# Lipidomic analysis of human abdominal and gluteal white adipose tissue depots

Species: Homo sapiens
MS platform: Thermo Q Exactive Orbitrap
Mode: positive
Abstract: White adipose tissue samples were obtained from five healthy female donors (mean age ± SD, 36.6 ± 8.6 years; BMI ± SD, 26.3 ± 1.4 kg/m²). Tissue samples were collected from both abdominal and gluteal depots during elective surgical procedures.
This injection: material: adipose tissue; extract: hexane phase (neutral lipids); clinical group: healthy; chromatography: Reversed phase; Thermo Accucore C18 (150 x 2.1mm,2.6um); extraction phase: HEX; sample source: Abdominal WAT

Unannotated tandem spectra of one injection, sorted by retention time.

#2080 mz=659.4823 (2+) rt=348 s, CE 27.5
mz,intensity
133.086,999
177.112,451
117.091,140
149.117,134
131.071,102
221.139,78
96.964,73
175.097,67
111.117,67
124.081,63
102.068,61
371.163,59
199.125,54
134.090,42

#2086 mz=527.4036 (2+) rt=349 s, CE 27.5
mz,intensity
89.060,999
133.086,852
177.112,357
149.118,183
85.102,155
87.045,132
164.921,126
357.148,83
107.071,81
221.139,76
102.068,71
117.091,60
124.081,58
80.055,55

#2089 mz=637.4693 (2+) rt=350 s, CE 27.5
mz,intensity
581.243,999
133.086,535
525.181,505
89.060,466
177.112,195
393.087,154
117.091,76
337.023,71
96.964,64
97.102,62
469.120,58
149.117,57
221.139,50
131.071,40

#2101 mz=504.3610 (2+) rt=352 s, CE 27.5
mz,intensity
347.178,999
403.240,448
407.235,285
300.896,213
232.908,210
133.086,195
463.298,192
459.302,184
89.060,165
96.964,161
476.316,160
291.114,127
164.921,77
469.352,75

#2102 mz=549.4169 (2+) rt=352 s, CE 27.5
mz,intensity
89.060,999
133.086,861
177.112,320
87.045,185
85.102,184
149.118,139
97.102,136
83.086,134
81.071,105
135.117,99
95.086,98
102.068,95
117.091,89
109.102,86

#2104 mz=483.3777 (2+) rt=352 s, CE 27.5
mz,intensity
89.060,999
133.086,965
177.112,410
71.086,213
85.102,193
357.147,170
149.117,148
87.045,123
107.071,104
135.117,81
124.081,79
80.949,76
102.068,73
97.102,70

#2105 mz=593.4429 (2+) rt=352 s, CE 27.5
mz,intensity
133.086,999
89.060,992
177.112,426
85.102,196
87.045,190
149.117,136
97.102,120
117.091,103
131.071,93
221.139,93
102.068,91
95.086,70
199.126,68
83.086,68

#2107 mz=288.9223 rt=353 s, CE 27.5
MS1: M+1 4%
mz,intensity
90.977,999
220.935,120
96.964,14
71.086,13

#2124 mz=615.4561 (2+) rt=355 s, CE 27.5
mz,intensity
89.060,999
133.086,947
177.112,365
87.045,156
149.117,131
85.102,104
117.091,104
155.099,77
221.139,67
97.102,61
343.131,58
102.068,54
124.081,48
199.126,48

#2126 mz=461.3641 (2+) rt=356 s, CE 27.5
mz,intensity
89.060,999
133.086,819
135.117,336
177.113,310
65.752,241
71.086,224
349.183,210
348.181,172
149.117,156
85.102,148
292.119,98
409.241,93
87.045,90
119.017,78

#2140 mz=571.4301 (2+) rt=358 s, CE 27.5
mz,intensity
89.060,999
133.086,908
177.112,330
87.045,178
149.118,168
85.102,147
134.090,96
164.921,85
221.138,81
117.091,74
513.094,66
96.964,65
107.071,54
155.099,47

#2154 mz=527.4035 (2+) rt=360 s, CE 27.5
mz,intensity
89.060,999
133.086,999
163.112,482
177.112,303
164.921,229
83.050,190
149.118,182
85.102,179
87.045,141
357.147,131
365.196,126
149.060,98
134.090,95
96.966,89

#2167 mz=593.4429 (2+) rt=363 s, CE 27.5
mz,intensity
89.060,999
133.086,891
177.112,330
149.118,176
87.045,163
96.965,142
85.102,135
97.102,121
117.091,99
83.086,93
131.071,80
95.086,67
313.274,57
111.117,56

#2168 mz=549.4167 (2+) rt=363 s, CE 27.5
mz,intensity
89.060,999
133.086,755
177.112,286
85.102,210
95.086,157
87.045,141
83.086,115
97.102,111
81.071,105
109.102,100
117.091,92
135.117,91
149.117,90
221.139,72

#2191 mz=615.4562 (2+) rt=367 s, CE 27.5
mz,intensity
89.060,999
133.086,998
177.112,439
87.045,201
149.118,183
85.102,147
96.965,99
343.132,95
117.091,92
97.102,84
221.139,65
131.071,61
199.126,59
102.068,54

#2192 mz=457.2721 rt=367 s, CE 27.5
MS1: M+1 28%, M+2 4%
mz,intensity
457.277,999
96.963,471
372.166,464
90.977,454
83.086,349
107.967,338
164.921,308
82.946,255
80.948,229
410.319,213
135.003,201
97.902,182
147.066,178
87.888,175

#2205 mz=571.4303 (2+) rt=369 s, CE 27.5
mz,intensity
89.060,999
133.086,957
177.112,370
85.102,173
149.117,163
87.045,163
164.921,142
117.091,107
107.071,94
221.139,92
124.081,79
134.090,77
83.086,73
513.094,70

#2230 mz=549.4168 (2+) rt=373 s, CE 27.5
mz,intensity
89.060,999
133.086,927
177.112,287
85.102,247
95.086,244
97.102,169
109.102,159
81.071,150
87.045,149
83.086,136
117.091,120
549.414,119
149.117,107
123.117,99

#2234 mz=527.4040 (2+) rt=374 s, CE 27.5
mz,intensity
133.086,999
89.060,991
177.112,378
164.921,368
357.147,183
149.117,173
90.977,144
87.045,132
96.965,121
85.102,106
306.852,100
135.117,91
134.089,88
102.068,81

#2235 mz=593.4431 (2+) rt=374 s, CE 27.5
mz,intensity
89.060,999
133.086,941
177.112,361
85.102,219
96.966,199
87.045,169
149.118,161
96.962,150
95.086,135
97.102,92
117.091,92
283.176,88
155.099,87
109.102,79

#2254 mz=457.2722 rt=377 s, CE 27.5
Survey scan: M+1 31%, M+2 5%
mz,intensity
457.279,999
96.966,930
107.967,837
83.086,836
372.166,788
96.962,685
164.921,554
80.949,464
95.086,425
135.003,423
69.071,396
211.132,395
82.946,379
101.060,338

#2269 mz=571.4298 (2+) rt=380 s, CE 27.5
mz,intensity
89.060,999
133.086,946
177.112,341
149.118,200
164.921,192
85.102,145
87.045,116
513.095,99
221.138,86
134.090,78
107.071,69
96.963,64
83.086,56
131.071,50

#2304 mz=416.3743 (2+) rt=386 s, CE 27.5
mz,intensity
222.880,999
164.921,732
66.303,640
358.151,551
119.086,532
220.935,425
280.838,417
90.977,412
66.301,397
89.060,334
80.949,320
96.962,302
96.965,296
120.089,241

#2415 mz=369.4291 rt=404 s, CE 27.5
mz,intensity
369.429,999
327.078,494
164.921,61
107.967,43
80.949,43
90.977,29
328.081,26
96.963,26
324.326,19
57.071,15
96.966,14
232.908,12
233.036,10
95.086,10

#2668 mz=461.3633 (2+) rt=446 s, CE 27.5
mz,intensity
85.102,999
71.086,699
149.024,562
89.060,353
133.086,253
135.117,229
65.760,208
99.118,142
167.034,125
209.081,106
191.071,85
177.113,73
164.921,70
96.965,69

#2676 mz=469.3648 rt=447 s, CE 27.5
mz,intensity
329.173,999
469.364,665
189.016,283
171.006,267

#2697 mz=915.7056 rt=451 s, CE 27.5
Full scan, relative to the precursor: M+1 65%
mz,intensity
469.329,999
469.365,377
329.173,38
510.356,15

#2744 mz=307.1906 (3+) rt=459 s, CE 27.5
mz,intensity
149.024,999
164.921,781
209.081,241
191.071,139
167.034,128
85.102,63
71.086,56
180.895,53
307.190,46
222.879,39
66.306,30
90.977,27
96.965,25
66.304,24

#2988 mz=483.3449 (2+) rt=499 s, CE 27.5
mz,intensity
483.345,999
133.086,391
89.060,382
357.148,267
135.117,156
177.112,115
149.117,72
71.086,64
283.176,55
80.948,55
96.965,50
134.090,48
90.977,45
85.102,43

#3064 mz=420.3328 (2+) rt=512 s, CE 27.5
mz,intensity
195.123,999
135.117,906
80.949,518
216.923,453
89.060,430
90.977,419
158.964,400
226.952,384
191.180,370
133.086,317
164.921,292
71.086,285
95.086,265
121.102,236

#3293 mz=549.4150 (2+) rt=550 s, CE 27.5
mz,intensity
549.414,999
355.285,477
377.267,334
383.316,223
405.298,134
133.086,131
89.060,112
155.143,98
95.086,88
127.112,85
85.102,74
81.071,69
109.102,44
97.102,40

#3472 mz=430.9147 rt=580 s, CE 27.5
mz,intensity
165.091,999
164.084,518
158.964,500
90.977,424
226.952,244
166.095,222
205.123,155
224.141,61
294.878,44
164.921,42
206.126,42
71.086,27
371.164,26
191.107,25

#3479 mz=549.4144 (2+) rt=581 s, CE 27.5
mz,intensity
549.414,999
355.285,443
377.267,318
89.060,265
133.086,221
383.316,198
95.086,166
81.071,165
405.298,126
96.963,119
155.143,100
109.102,86
85.102,86
127.112,83

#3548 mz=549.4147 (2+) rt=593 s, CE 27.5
mz,intensity
549.413,999
355.285,419
377.267,337
89.060,254
133.086,240
95.086,209
383.316,205
405.298,158
81.071,143
97.102,126
155.143,119
83.086,114
109.102,112
85.102,107

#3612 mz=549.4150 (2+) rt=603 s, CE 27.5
mz,intensity
549.414,999
355.285,411
377.266,284
95.086,273
133.086,233
89.060,214
383.316,191
81.071,188
85.102,147
405.299,142
177.112,135
109.102,127
135.117,115
97.102,96

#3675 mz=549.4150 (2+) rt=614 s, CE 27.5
mz,intensity
549.414,999
89.060,477
355.284,437
133.086,429
377.267,292
95.086,270
109.102,199
81.071,197
383.316,192
97.102,176
83.086,163
405.297,153
135.117,137
96.965,132

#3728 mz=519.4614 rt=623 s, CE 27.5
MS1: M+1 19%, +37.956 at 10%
mz,intensity
89.060,999
57.071,628
96.966,612
85.102,570
306.853,543
95.086,521
96.963,521
69.071,459
71.086,411
208.106,380
299.063,342
449.421,336
280.024,303
378.733,299

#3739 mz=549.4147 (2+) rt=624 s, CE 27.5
mz,intensity
549.414,999
355.285,401
377.267,259
383.316,254
89.060,242
133.086,209
81.071,168
95.086,162
405.298,129
109.102,105
97.102,104
85.102,101
83.086,91
177.113,88

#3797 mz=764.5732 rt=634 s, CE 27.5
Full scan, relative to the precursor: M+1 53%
mz,intensity
102.128,999
74.097,18
58.066,12

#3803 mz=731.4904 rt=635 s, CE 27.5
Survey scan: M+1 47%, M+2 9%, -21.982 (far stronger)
mz,intensity
69.046,999
96.963,17
495.267,15
551.328,13

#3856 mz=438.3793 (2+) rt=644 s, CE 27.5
mz,intensity
133.086,999
239.149,801
89.060,798
80.949,298
90.977,244
216.923,221
107.967,212
177.112,208
66.302,163
71.086,132
158.964,114
151.097,111
149.118,98
96.964,90

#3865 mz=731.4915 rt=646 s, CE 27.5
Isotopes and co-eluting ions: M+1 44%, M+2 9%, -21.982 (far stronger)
mz,intensity
69.046,999
96.965,31
495.267,21
551.330,16

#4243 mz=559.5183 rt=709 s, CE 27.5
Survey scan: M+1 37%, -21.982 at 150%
mz,intensity
559.518,999
559.428,8
559.608,7
559.591,6

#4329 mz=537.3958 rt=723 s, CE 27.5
mz,intensity
282.280,999
281.296,275
299.306,245
537.396,244
310.310,26
254.248,24
57.071,20
95.086,12
71.086,12
96.964,12
61.077,11

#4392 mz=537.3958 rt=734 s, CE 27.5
mz,intensity
282.279,999
537.396,426
281.295,260
299.306,229
57.071,23
85.102,20
310.310,17
81.070,17
95.086,14
343.131,14
71.086,14
109.102,13
254.248,12
300.063,10

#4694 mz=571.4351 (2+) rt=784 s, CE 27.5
mz,intensity
89.060,999
133.086,953
96.965,271
177.113,259
164.921,258
513.095,146
149.118,125
87.045,124
292.864,116
134.090,115
85.102,86
102.068,82
343.130,77
269.248,73

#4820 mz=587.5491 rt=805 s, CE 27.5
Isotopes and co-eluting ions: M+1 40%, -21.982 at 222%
mz,intensity
587.550,999
587.648,7
587.452,6
587.473,6

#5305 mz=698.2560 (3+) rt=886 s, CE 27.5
mz,intensity
239.095,999
225.043,583
299.062,476
295.104,307
167.056,231
369.123,209
425.327,151
221.085,141
281.142,140
313.114,122
285.101,97
149.045,96
209.103,81
551.505,65

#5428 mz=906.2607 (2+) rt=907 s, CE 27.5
mz,intensity
359.029,999
355.070,907
239.095,689
299.062,643
429.090,442
225.043,375
419.087,250
167.056,244
415.128,222
285.010,216
606.555,213
415.038,159
604.539,136
605.550,128

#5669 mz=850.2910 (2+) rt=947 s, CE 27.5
mz,intensity
577.520,999
239.095,778
551.504,524
225.043,454
241.092,399
240.095,319
167.056,268
227.040,232
549.489,217
299.062,215
550.492,208
301.058,200
226.043,165
209.103,142

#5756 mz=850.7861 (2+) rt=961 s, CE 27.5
mz,intensity
577.520,999
551.504,486
549.489,103
265.253,75
605.551,60
239.237,59
123.117,56
550.492,50
121.102,39
239.095,36
135.117,35
313.274,33
563.504,29
137.133,28

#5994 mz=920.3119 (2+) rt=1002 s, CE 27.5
mz,intensity
239.095,999
225.043,599
299.062,456
295.104,250
167.056,244
221.085,177
281.142,163
369.122,143
209.103,120
285.101,112
149.045,105
313.114,92
637.481,67
355.070,65

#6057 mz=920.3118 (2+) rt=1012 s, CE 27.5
mz,intensity
239.095,999
225.043,568
299.062,470
602.524,305
167.056,241
295.104,228
604.539,176
221.085,159
281.143,154
601.520,150
369.122,140
603.532,136
637.481,112
638.484,104

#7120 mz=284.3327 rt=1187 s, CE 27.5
mz,intensity
284.332,999
96.965,28
89.060,25
95.086,22
133.086,16
81.071,12
90.064,11
106.079,10
80.013,10
73.029,9

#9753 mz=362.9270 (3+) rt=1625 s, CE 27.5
mz,intensity
90.977,999
158.964,986
226.952,183
251.047,96
89.060,78
149.024,71
139.043,61
133.086,55
195.123,43
96.963,18
251.168,17
96.966,16
120.988,14
85.102,14

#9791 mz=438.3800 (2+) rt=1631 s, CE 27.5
mz,intensity
133.086,999
239.149,845
89.060,774
80.949,287
107.967,221
90.977,204
216.923,201
177.112,189
65.689,181
158.964,178
149.118,122
96.964,105
151.097,100
107.071,79

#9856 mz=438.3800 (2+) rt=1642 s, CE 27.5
mz,intensity
133.086,999
89.060,832
239.149,829
80.949,362
216.923,255
158.964,210
90.977,208
107.967,193
177.112,179
66.292,117
149.117,99
151.097,96
195.123,88
107.071,80

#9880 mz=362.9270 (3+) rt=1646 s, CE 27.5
mz,intensity
90.977,999
158.964,928
226.952,170
251.047,93
89.060,74
149.024,64
139.043,48
133.086,42
195.123,40
251.168,19
96.965,18
209.081,15
135.003,14
311.105,14

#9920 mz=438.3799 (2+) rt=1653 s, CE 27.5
mz,intensity
133.086,999
239.149,897
89.060,890
80.949,351
216.923,255
90.977,248
158.964,206
177.112,180
107.967,169
149.117,151
66.293,139
151.097,120
107.071,71
226.952,70

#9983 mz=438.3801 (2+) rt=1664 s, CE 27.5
mz,intensity
133.086,999
89.060,802
239.149,696
80.949,353
216.923,221
90.977,220
107.967,211
177.112,183
158.964,155
149.117,149
66.031,102
226.952,93
195.123,86
107.071,81
